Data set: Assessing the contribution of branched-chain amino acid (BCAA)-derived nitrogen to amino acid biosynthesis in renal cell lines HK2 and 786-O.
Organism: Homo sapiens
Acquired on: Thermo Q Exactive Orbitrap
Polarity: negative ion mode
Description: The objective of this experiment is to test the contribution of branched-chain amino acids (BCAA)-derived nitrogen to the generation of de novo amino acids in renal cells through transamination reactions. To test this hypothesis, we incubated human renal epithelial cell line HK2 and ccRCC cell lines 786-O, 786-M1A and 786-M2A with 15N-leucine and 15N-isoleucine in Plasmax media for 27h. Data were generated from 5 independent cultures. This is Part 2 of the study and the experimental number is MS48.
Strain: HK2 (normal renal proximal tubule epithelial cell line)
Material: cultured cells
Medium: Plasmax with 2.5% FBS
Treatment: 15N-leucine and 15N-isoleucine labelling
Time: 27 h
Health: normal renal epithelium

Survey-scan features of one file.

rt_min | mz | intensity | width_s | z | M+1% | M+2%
14.62 | 118.918 | 1.4e5 | 67 | - | - | -
14.62 | 99.925 | 1.2e5 | 14 | - | - | -
14.64 | 192.911 | 4.3e5 | 119 | - | - | -
14.64 | 196.903 | 3.4e5 | 109 | - | - | -
14.64 | 80.917 | 2.4e5 | 16 | - | - | -
14.64 | 88.040 | 2.1e5 | 99 | - | - | -
14.64 | 142.917 | 1.7e5 | 228 | - | - | -
14.64 | 134.061 | 1.6e5 | 227 | - | - | -
14.64 | 110.024 | 8.9e4 | 22 | - | - | -
14.64 | 93.019 | 5.6e4 | 197 | - | - | -
14.64 | 156.066 | 5.2e4 | 162 | - | - | -
14.67 | 350.860 | 2.2e5 | 92 | - | - | -
14.67 | 154.036 | 5.5e4 | 171 | - | - | -
14.69 | 121.029 | 7.0e5 | 13 | - | - | -
14.69 | 273.882 | 3.5e5 | 80 | - | - | -
14.69 | 117.928 | 3.4e5 | 31 | - | - | -
14.69 | 342.043 | 2.2e5 | 12 | - | - | -
14.69 | 303.047 | 2.2e5 | 11 | - | - | -
14.69 | 240.050 | 1.9e5 | 11 | - | - | -
14.69 | 216.051 | 1.6e5 | 11 | - | - | -
14.69 | 258.890 | 9.6e4 | 159 | - | - | -
14.71 | 159.527 | 1.6e5 | 13 | - | - | -
14.71 | 114.934 | 1.6e5 | 143 | - | - | -
14.71 | 274.880 | 1.3e5 | 91 | - | - | -
14.71 | 110.024 | 8.7e4 | 13 | - | - | -
14.73 | 235.953 | 4.0e5 | 118 | - | - | -
14.73 | 219.185 | 7.0e4 | 22 | - | - | -
14.73 | 146.045 | 6.0e4 | 21 | - | - | -
14.73 | 194.914 | 5.6e4 | 25 | - | - | -
14.75 | 96.960 | 1.4e5 | 42 | - | - | -
14.78 | 105.936 | 5.9e5 | 16 | - | - | -
14.78 | 95.980 | 3.1e5 | 76 | - | - | -
14.78 | 80.917 | 2.3e5 | 18 | - | - | -
14.78 | 76.970 | 2.1e5 | 54 | - | - | -
14.78 | 99.925 | 1.3e5 | 20 | - | - | -
14.80 | 140.919 | 1.6e5 | 143 | - | - | -
14.80 | 125.900 | 1.3e5 | 12 | - | - | -
14.82 | 170.082 | 6.7e4 | 158 | - | - | -
14.82 | 194.914 | 5.3e4 | 16 | - | - | -
14.84 | 133.014 | 2.2e5 | 43 | - | - | -
